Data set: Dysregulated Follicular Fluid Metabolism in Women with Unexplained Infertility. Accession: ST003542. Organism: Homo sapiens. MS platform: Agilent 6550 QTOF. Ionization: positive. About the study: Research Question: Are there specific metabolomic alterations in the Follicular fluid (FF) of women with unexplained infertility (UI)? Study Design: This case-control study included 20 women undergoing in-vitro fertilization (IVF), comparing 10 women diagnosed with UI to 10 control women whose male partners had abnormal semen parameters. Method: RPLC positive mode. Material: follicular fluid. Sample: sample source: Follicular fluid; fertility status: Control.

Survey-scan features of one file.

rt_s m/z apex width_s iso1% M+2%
132 114.0363 4.1e2 15 - -
133 148.1133 9.5e2 12 - -
135 139.0725 1.1e4 18 - -
135 120.0816 5.1e3 39 13 -
135 236.1479 4.5e3 15 21 -
135 125.0962 2.9e3 36 - -
135 125.0596 1.2e3 46 - -
135 143.1062 1.0e3 51 - -
135 260.1482 8.9e2 30 - -
135 271.0749 5.6e2 12 - -
135 125.9856 5.5e2 84 - -
135 219.0254 5.1e2 29 - -
138 188.1268 1.5e4 13 - -
138 203.0515 4.2e3 41 - -
138 183.0988 3.6e3 29 - -
138 174.1215 3.3e3 18 - -
138 276.1427 1.7e3 15 - -
138 163.0380 1.6e3 41 - -
138 165.0571 1.6e3 13 - -
138 184.0979 1.3e3 14 - -
138 271.1149 1.1e3 27 - -
138 204.1319 1.1e3 19 - -
138 337.1236 8.7e2 40 - -
138 252.1412 8.3e2 27 - -
138 303.1338 8.2e2 12 - -
138 294.1326 7.9e2 29 - -
138 145.0671 6.7e2 34 - -
138 297.1332 6.5e2 26 - -
138 202.0472 5.8e2 29 - -
138 147.0231 5.6e2 62 - -
138 307.1172 4.9e2 16 - -
138 249.0589 4.4e2 15 - -
138 233.0779 4.3e2 18 - -
138 288.1423 4.0e2 19 - -
142 114.0657 1.4e4 30 8 -
142 245.0981 8.4e3 16 7 -
142 190.0849 7.4e3 30 - -
142 130.0490 7.3e3 30 - -
142 148.0385 6.7e3 42 - -
142 202.1174 5.8e3 19 10 -
